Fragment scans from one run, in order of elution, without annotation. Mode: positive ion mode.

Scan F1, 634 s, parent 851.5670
117.092 3
135.085 2
155.109 2
243.096 3
335.248 2
359.146 2
370.694 2
417.189 3
422.958 2
436.349 3
439.254 2
454.311 2
616.815 3
619.716 3
631.504 3
655.820 2
665.563 3
688.969 5
725.781 2
741.472 2
743.542 3
747.366 2
763.389 6
773.356 2
787.433 2
806.258 2
813.058 2
851.573 100

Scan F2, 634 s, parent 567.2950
186.128 15
228.079 15
240.207 17
316.278 18
339.114 17
354.972 24
355.249 18
366.122 16
371.160 22
393.270 52
394.336 16
408.094 100
421.251 27
422.255 18
429.310 17
435.272 56
436.270 47
440.204 16
442.275 17
458.984 41
459.209 19
499.286 19
510.262 27
519.202 17
527.197 21
527.274 20
533.331 49
547.348 21

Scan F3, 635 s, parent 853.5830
224.133 5
412.280 4
424.227 4
452.821 3
503.577 2
581.421 4
585.297 3
608.711 3
614.005 3
627.536 3
649.238 3
668.302 3
711.484 10
712.266 3
719.333 4
730.810 2
730.983 3
736.328 3
746.330 3
759.631 2
789.308 3
819.973 12
829.393 3
830.379 3
838.107 6
845.894 3
851.809 3
853.589 100

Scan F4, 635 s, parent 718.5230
119.093 10
155.074 6
175.134 7
248.252 8
325.274 6
410.361 10
417.821 6
421.236 6
436.276 7
554.336 10
564.512 6
564.528 7
565.507 7
572.254 9
577.521 100
578.521 40
592.309 9
595.282 7
613.436 16
626.867 7
633.392 6
636.957 6
644.302 6
653.855 6
673.169 12
695.932 7
701.408 8
708.452 6

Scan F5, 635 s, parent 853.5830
159.091 4
250.064 4
385.118 5
448.660 5
479.227 4
488.333 4
505.215 5
506.731 4
550.924 4
565.264 6
578.994 13
583.285 4
588.395 4
602.338 4
621.331 5
628.692 6
631.342 4
643.294 4
705.482 6
706.497 4
725.400 5
756.316 6
808.152 4
813.095 4
820.419 4
821.442 10
845.925 4
853.590 100

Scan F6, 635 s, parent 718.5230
89.063 10
113.061 6
156.097 8
239.240 7
267.162 8
305.121 7
306.084 11
345.128 11
429.141 6
430.142 6
436.324 16
480.309 7
497.753 10
519.272 7
523.128 9
533.196 14
550.219 8
556.324 7
563.519 9
563.534 6
577.512 100
578.518 33
600.173 7
619.718 7
637.273 18
692.835 9
695.432 6
700.110 9

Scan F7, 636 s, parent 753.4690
124.080 4
154.089 2
187.128 2
358.207 2
397.069 2
413.267 2
418.062 5
426.194 2
453.132 2
457.188 3
468.216 3
496.237 3
512.208 3
522.756 3
555.308 5
557.322 4
559.330 4
629.230 3
649.349 4
687.133 3
687.366 3
691.286 4
694.889 2
706.617 9
732.368 3
736.381 2
745.000 2
753.479 100

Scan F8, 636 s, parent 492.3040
107.077 27
116.048 17
180.980 16
189.126 22
221.123 16
232.118 19
239.107 16
245.230 24
280.994 16
289.178 22
297.167 25
307.797 20
309.152 17
353.182 36
358.244 47
360.230 15
379.088 18
401.149 22
405.142 16
411.398 15
425.066 16
439.358 24
447.259 36
451.247 15
457.333 23
474.373 16
480.321 22
492.297 100

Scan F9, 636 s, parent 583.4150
82.082 22
89.059 100
89.068 24
90.063 31
127.023 25
133.077 42
133.088 34
177.113 37
181.145 27
203.106 52
221.163 36
229.204 23
242.995 23
263.066 31
275.209 37
281.108 27
288.161 58
288.240 54
289.220 46
301.274 33
305.251 23
318.294 24
370.235 23
372.163 24
379.232 34
434.351 31
460.213 38
548.453 23

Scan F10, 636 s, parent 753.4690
184.126 9
210.154 2
215.129 3
233.095 5
272.061 3
284.124 2
313.165 2
373.233 5
381.186 4
436.944 2
454.244 3
460.179 4
490.931 3
546.674 2
576.741 3
581.031 3
604.060 2
605.174 4
605.690 4
630.446 2
639.224 3
652.904 2
665.320 3
674.332 5
694.469 4
718.282 3
721.723 10
753.478 100

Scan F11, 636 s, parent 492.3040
71.086 21
135.122 29
170.066 25
220.143 26
235.163 27
236.122 100
236.136 39
237.128 29
240.244 46
260.146 26
271.128 35
281.176 35
307.192 24
313.094 23
319.298 24
338.813 37
339.250 32
393.130 24
395.223 48
401.099 25
414.235 33
415.259 26
432.321 25
439.312 36
444.521 22
451.243 64
451.333 23
483.103 27

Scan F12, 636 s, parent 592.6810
139.012 51
142.125 32
183.076 14
199.065 16
207.058 16
208.069 18
239.055 16
279.166 23
295.150 14
305.154 14
331.127 16
352.222 14
360.117 30
396.220 16
396.897 14
409.130 19
413.239 25
420.309 15
477.282 21
510.319 16
510.940 14
546.177 27
547.433 16
563.735 14
574.488 16
575.223 19
575.369 17
592.689 100

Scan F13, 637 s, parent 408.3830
69.069 5
107.081 7
110.091 6
121.100 6
123.119 5
126.097 5
157.025 7
178.110 5
213.056 5
227.129 5
246.866 7
256.053 5
270.229 5
278.085 4
281.004 5
282.079 5
283.203 4
297.191 6
326.341 100
327.345 17
327.358 16
346.322 9
349.099 4
353.189 6
367.210 5
367.250 14
368.227 5
390.147 5

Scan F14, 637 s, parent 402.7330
79.057 49
81.073 45
91.057 46
95.086 28
111.006 35
146.099 31
146.119 39
151.113 32
172.104 73
205.016 30
206.160 28
211.152 64
214.087 28
230.192 28
241.159 34
243.118 36
252.151 100
259.144 58
259.180 54
261.013 30
271.254 51
304.046 35
322.138 28
345.244 51
346.245 32
363.175 84
366.410 88
367.408 35

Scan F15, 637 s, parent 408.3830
87.054 5
141.070 5
145.127 16
150.061 5
156.927 5
170.997 5
180.974 6
182.116 5
186.197 5
186.995 5
188.127 5
237.046 11
237.156 8
245.141 7
258.812 5
262.898 8
310.102 5
326.344 100
327.335 9
327.354 6
363.227 9
364.236 5
366.910 6
367.206 22
367.253 5
369.195 8
369.220 8
369.252 11

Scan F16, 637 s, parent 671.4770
113.058 30
126.022 30
133.084 39
177.114 33
239.140 34
333.209 40
368.770 41
400.203 43
400.847 54
419.197 34
445.261 33
449.292 50
456.264 31
469.069 41
483.293 49
494.323 49
540.090 34
549.052 31
581.224 41
581.313 49
594.245 34
621.388 40
622.720 31
631.289 34
631.314 34
631.393 33
643.269 41
671.467 100

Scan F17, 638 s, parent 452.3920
67.053 58
107.081 47
133.092 51
139.114 53
167.102 47
175.116 44
183.002 44
191.152 44
195.130 69
206.207 44
208.084 44
221.115 53
225.076 73
236.166 49
243.043 44
283.158 53
285.139 44
293.114 58
297.139 89
300.206 71
318.147 53
322.956 100
343.682 53
372.181 58
392.126 47
409.185 58
411.246 100
435.304 53

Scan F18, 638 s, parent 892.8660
196.071 2
233.173 2
362.129 2
426.138 2
439.386 4
469.229 2
544.522 2
549.435 2
570.197 2
601.865 2
613.037 3
618.688 2
632.355 2
644.472 2
731.902 2
745.620 2
797.330 3
806.340 2
806.814 2
813.107 2
847.222 2
847.715 2
848.416 2
874.456 2
876.434 2
876.782 2
884.457 4
892.865 100

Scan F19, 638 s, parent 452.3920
117.093 25
117.960 25
138.955 30
145.108 28
167.116 33
167.152 62
187.142 35
209.961 51
217.113 35
247.026 67
247.103 52
265.108 57
272.076 26
340.068 37
370.983 26
371.172 49
380.198 30
384.259 72
396.265 54
397.178 26
408.349 35
411.256 100
412.185 47
412.203 62
412.221 27
412.256 44
413.194 35
430.923 60

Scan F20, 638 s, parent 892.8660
113.873 2
205.142 2
265.092 2
414.181 5
540.209 2
585.257 2
592.358 3
596.146 2
599.888 2
622.957 2
645.069 2
648.225 2
683.084 3
695.203 2
731.338 2
738.213 2
763.305 3
807.844 2
812.575 2
818.287 2
825.574 2
837.458 2
840.836 2
851.900 2
855.866 2
870.642 2
886.576 2
892.864 100

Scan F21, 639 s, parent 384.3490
81.065 26
95.088 55
104.072 39
107.092 100
118.076 27
119.082 34
139.077 32
159.078 31
168.074 34
196.061 30
217.101 72
221.112 32
230.144 45
241.071 27
249.183 28
252.986 53
259.129 49
260.128 27
260.188 50
273.191 39
278.142 32
303.102 41
303.139 31
312.191 28
343.195 76
343.211 50
350.198 31
367.281 36

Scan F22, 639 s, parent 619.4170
97.064 39
112.110 44
147.088 41
148.923 43
169.047 43
187.110 48
189.096 46
209.125 52
210.070 46
220.089 50
338.213 46
355.223 43
357.265 52
370.151 41
387.166 61
407.178 44
417.286 100
421.213 61
429.305 54
432.143 96
473.052 44
488.218 41
502.995 41
528.893 48
575.200 59
580.338 50
588.716 44
602.259 72

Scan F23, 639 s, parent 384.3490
58.066 45
71.090 24
92.062 28
121.110 50
133.030 31
149.136 20
151.046 20
151.074 23
190.006 25
195.067 38
227.868 25
230.171 21
230.999 44
246.089 28
253.090 21
259.080 22
265.111 28
279.140 23
284.106 27
296.144 21
306.182 26
322.347 29
326.233 25
338.207 62
343.119 52
343.215 100
345.225 24
352.083 28

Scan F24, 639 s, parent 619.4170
140.073 64
152.087 45
207.056 50
250.149 57
254.107 64
261.248 48
288.171 52
301.069 61
307.236 59
320.274 52
323.106 52
341.151 45
388.124 82
405.194 50
413.300 45
436.215 55
452.327 61
485.196 50
500.717 52
551.576 75
573.264 75
577.368 55
579.393 50
586.333 73
587.915 89
601.288 55
613.896 100
616.878 70

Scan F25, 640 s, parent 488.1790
89.060 22
114.092 18
139.042 30
148.927 100
166.090 19
189.148 19
216.878 22
218.933 19
257.150 19
276.137 28
280.305 19
325.193 36
339.138 26
345.163 24
356.165 19
361.217 19
361.256 20
373.240 23
388.225 42
390.169 23
406.235 43
406.287 19
407.240 30
428.337 19
433.216 19
446.248 19
459.348 22
470.196 92

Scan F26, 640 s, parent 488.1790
85.107 47
96.081 38
148.923 65
148.933 31
164.984 30
205.054 40
218.930 44
227.035 38
241.114 32
246.933 54
331.333 35
363.143 57
365.152 35
365.162 77
370.199 44
384.279 95
390.914 32
401.232 34
406.221 59
418.722 77
429.259 100
431.290 34
444.348 35
448.272 33
470.182 34
470.205 57
470.306 32
472.307 38

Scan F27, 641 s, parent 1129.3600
247.105 57
265.102 63
409.179 86
652.340 54
666.612 51
719.800 57
721.480 51
744.287 100
866.484 57
915.078 51
919.491 91
952.111 63
957.555 57
996.339 51
1040.875 89
1072.308 57
1098.245 51
1099.887 60
1099.932 63
1106.399 77
1121.991 66

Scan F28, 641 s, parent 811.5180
133.087 5
368.343 5
387.210 5
441.245 6
489.211 6
501.244 5
507.576 29
510.863 5
555.072 13
573.750 11
589.028 5
621.290 5
622.357 5
633.204 7
668.430 6
681.339 5
696.428 5
701.150 5
722.318 5
729.984 6
734.323 6
742.386 5
767.262 5
770.326 10
772.355 5
802.457 5
802.819 8
811.520 100

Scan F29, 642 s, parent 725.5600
120.974 36
156.102 38
164.008 59
205.820 43
282.203 45
305.248 45
328.139 48
355.224 62
375.164 79
377.009 67
398.339 38
402.258 97
453.256 47
475.302 43
533.291 38
558.193 41
561.967 38
585.481 74
588.327 38
592.812 72
627.437 40
633.333 43
633.452 43
641.035 67
650.076 50
683.440 64
683.465 100
708.540 98

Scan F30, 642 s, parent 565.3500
68.934 21
96.087 21
98.099 59
104.053 21
121.107 20
140.070 39
177.114 21
203.073 20
203.185 29
210.187 39
224.187 100
263.179 35
345.237 25
359.174 37
380.180 27
390.713 27
393.088 25
428.121 24
435.264 28
441.804 21
441.818 23
461.724 22
468.280 21
475.209 25
507.316 23
524.288 25
526.441 26
530.422 23

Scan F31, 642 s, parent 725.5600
112.109 16
118.094 18
164.013 53
283.135 27
361.157 30
363.083 14
375.133 23
390.118 15
437.277 21
457.313 14
476.228 21
480.419 14
503.749 34
541.023 16
563.507 30
575.286 28
580.146 14
585.487 75
588.260 16
592.903 14
594.813 14
609.254 14
628.342 23
643.895 16
678.411 29
680.461 24
683.461 100
718.388 16

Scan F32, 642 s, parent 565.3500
69.072 53
136.015 53
140.068 33
152.111 33
180.123 55
239.235 48
260.163 42
263.028 34
263.123 37
268.072 40
279.197 40
359.229 34
385.188 100
385.226 33
392.235 40
401.273 34
419.288 33
441.815 49
442.795 79
442.822 47
449.019 41
479.241 48
484.267 58
490.569 42
504.134 47
506.338 36
524.252 34
524.368 51

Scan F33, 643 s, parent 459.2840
105.068 30
179.056 29
179.065 54
192.142 35
234.079 51
250.152 35
265.113 39
272.172 29
273.177 29
308.294 29
312.982 33
320.299 29
325.222 48
340.295 30
345.244 32
365.165 32
374.243 33
374.322 67
377.208 64
397.268 29
403.092 30
415.332 99
418.213 30
418.230 41
418.249 100
418.282 30
419.232 41
420.258 29

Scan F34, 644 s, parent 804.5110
117.075 50
210.149 46
288.160 46
310.064 71
362.180 38
385.191 48
392.215 46
464.261 100
466.236 48
529.325 46
549.296 42
555.373 62
562.152 38
563.244 38
575.314 94
587.335 40
598.299 63
604.225 46
627.267 40
633.023 46
637.394 52
644.405 40
657.419 38
713.323 56
730.874 48
766.441 58
787.543 54
790.676 94

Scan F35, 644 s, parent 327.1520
79.051 10
80.952 15
112.112 8
123.976 9
131.000 8
131.084 8
143.002 12
147.118 10
198.103 10
201.072 25
204.980 8
215.138 11
223.064 8
239.082 11
239.098 33
253.100 16
253.114 15
255.121 17
259.133 9
267.110 11
267.137 13
281.131 10
281.144 20
287.146 10
287.205 12
295.142 9
310.176 100
311.176 9

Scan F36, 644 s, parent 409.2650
104.073 42
131.116 32
158.105 24
158.994 59
176.108 25
178.080 28
188.124 48
194.123 25
210.103 36
223.104 26
240.280 53
250.990 23
268.272 36
273.198 23
275.244 26
281.184 29
282.309 30
282.318 28
297.177 29
320.177 40
323.078 29
328.327 75
351.220 30
353.176 25
369.165 26
374.319 100
392.075 29
392.181 38

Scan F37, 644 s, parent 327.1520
59.995 15
69.073 15
111.051 26
144.009 56
149.088 15
159.047 15
176.079 49
183.113 15
194.095 18
197.133 16
200.146 19
204.980 22
205.086 17
211.058 16
215.060 19
225.073 100
240.096 29
253.109 17
254.111 53
267.119 40
268.125 17
281.140 58
286.105 16
295.148 16
295.158 17
310.183 69
311.189 16
322.986 16

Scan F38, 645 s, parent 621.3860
149.034 44
175.004 32
175.153 27
222.029 31
269.255 48
286.181 32
288.962 44
316.801 43
343.171 43
367.213 36
374.330 30
378.413 26
388.295 30
392.244 64
405.321 100
427.753 38
462.389 26
478.987 36
498.741 26
523.320 29
547.248 30
564.523 29
576.298 27
580.136 31
580.311 47
585.070 34
585.334 34
589.459 27

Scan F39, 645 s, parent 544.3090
59.049 40
108.019 40
136.063 50
216.131 40
221.148 44
247.195 44
251.014 42
289.844 46
296.989 100
333.959 50
360.243 74
363.140 40
364.400 48
376.201 56
380.351 92
385.177 52
405.134 42
417.255 42
430.262 42
457.230 42
459.327 94
463.926 54
474.163 98
484.170 48
493.265 50
503.375 42
524.244 48

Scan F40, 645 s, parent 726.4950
99.047 19
164.010 27
201.085 20
208.073 17
272.986 23
375.313 100
378.289 35
508.086 27
509.308 24
564.514 23
567.295 17
571.421 17
576.702 32
585.492 39
586.479 18
590.392 17
606.453 17
627.306 23
668.306 23
676.826 26
683.468 53
684.489 19
686.993 38
703.861 50
704.399 17
708.489 22
709.474 18
717.967 18

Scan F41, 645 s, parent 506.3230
69.034 17
105.070 21
145.110 28
158.165 23
167.042 29
174.023 26
208.964 24
237.139 23
250.133 22
250.144 51
257.165 20
320.222 20
365.081 18
382.106 17
391.302 28
400.982 17
403.155 20
409.738 30
419.108 18
425.108 18
449.311 21
465.322 21
465.338 33
466.231 100
466.339 30
467.239 18
472.295 41
475.801 19

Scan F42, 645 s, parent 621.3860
117.957 49
124.126 90
131.123 66
185.129 49
193.089 49
207.148 51
236.179 54
248.940 54
272.123 54
280.012 95
280.100 80
288.901 56
298.200 56
311.189 100
325.127 76
337.199 59
342.290 66
371.252 66
443.145 66
473.819 71
486.218 63
519.613 56
539.227 51
539.295 59
581.963 54
582.056 51
586.402 49
606.295 54

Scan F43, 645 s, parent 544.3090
117.090 52
191.124 52
213.112 48
226.139 54
233.122 61
243.191 61
256.183 61
320.150 59
322.109 72
322.235 52
330.182 78
370.051 57
378.317 65
380.352 89
388.178 52
403.329 57
424.665 54
428.209 52
450.051 67
456.251 70
467.239 59
482.306 48
497.281 54
497.999 61
501.486 100
505.248 52
508.328 50
542.156 48

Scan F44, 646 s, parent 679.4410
94.084 10
126.131 11
158.121 23
171.008 11
184.076 39
185.077 13
222.010 11
253.165 20
296.169 18
364.148 10
379.745 18
414.253 16
422.094 13
424.999 16
441.276 13
467.206 10
473.325 12
545.180 15
551.095 10
551.246 13
607.877 12
615.416 11
616.069 20
619.328 12
635.635 11
638.967 10
639.380 10
679.433 100

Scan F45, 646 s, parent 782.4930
184.077 42
186.079 12
230.060 16
335.104 13
359.050 20
405.271 13
454.140 17
455.241 13
500.704 26
506.086 15
558.753 13
580.294 21
584.447 24
601.471 14
631.182 15
652.022 13
674.220 21
694.330 13
697.263 16
697.683 13
733.046 13
735.327 26
736.200 13
736.432 23
743.337 21
769.798 18
774.006 13
782.482 100

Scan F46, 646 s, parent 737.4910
135.089 8
166.093 6
168.106 8
170.095 10
261.113 6
278.159 8
329.186 6
374.307 14
397.120 6
397.320 10
465.115 8
479.158 7
522.183 6
552.239 7
595.468 6
600.778 11
602.314 6
623.273 8
645.306 6
663.318 17
670.377 6
678.418 7
688.380 6
702.261 8
715.311 7
719.337 7
720.373 9
737.495 100

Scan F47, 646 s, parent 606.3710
111.049 41
130.086 38
156.110 54
190.974 46
257.153 100
295.095 39
305.151 38
310.153 79
349.062 48
354.859 59
361.231 44
362.244 43
403.322 39
408.250 41
437.801 39
459.230 41
463.246 51
507.387 38
517.778 48
524.214 43
533.370 89
539.377 48
548.208 51
551.336 56
564.332 43
571.482 38
580.291 41
589.276 51

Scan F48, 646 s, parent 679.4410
87.051 7
112.114 6
184.082 14
211.098 4
227.129 12
256.229 5
271.124 5
274.082 4
353.129 5
354.703 4
375.240 7
383.048 6
384.156 4
391.840 7
441.216 12
446.256 5
453.120 5
492.125 5
505.307 7
508.581 4
511.197 9
540.210 7
552.462 19
597.307 4
600.173 4
615.858 5
637.434 6
679.435 100

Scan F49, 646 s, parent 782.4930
125.093 21
133.092 42
139.920 24
184.077 29
231.130 24
239.109 26
305.268 24
318.189 100
326.211 27
469.220 26
476.241 20
501.340 23
503.195 20
561.929 50
572.093 21
584.101 27
613.299 36
613.459 22
620.869 38
652.875 24
665.136 29
675.548 22
689.414 21
698.256 21
730.938 26
736.319 52
737.454 27
742.334 22

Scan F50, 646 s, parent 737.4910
87.088 7
89.060 4
151.077 6
164.011 3
248.100 8
283.197 4
289.135 6
295.128 4
319.180 5
334.204 5
335.771 4
339.173 4
451.716 4
454.115 4
457.250 7
485.252 4
575.295 4
639.534 4
656.189 4
669.328 4
669.359 4
676.323 4
692.279 5
694.556 7
696.185 5
697.300 5
718.628 8
737.501 100

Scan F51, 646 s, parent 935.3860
233.175 3
234.187 4
245.099 4
282.097 6
336.252 3
354.174 3
421.282 4
453.178 4
457.080 4
529.384 5
550.215 7
560.188 5
617.264 3
642.388 5
644.023 3
667.370 8
753.390 4
762.133 8
797.907 3
808.533 4
871.976 4
878.339 3
883.374 5
887.394 6
907.508 4
918.347 3
926.143 5
935.383 100

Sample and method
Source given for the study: cover crops
Preparation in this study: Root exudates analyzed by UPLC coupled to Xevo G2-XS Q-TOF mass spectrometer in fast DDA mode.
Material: root exudate
Study: CoverCrop RootExudates LCMS/MS DDA
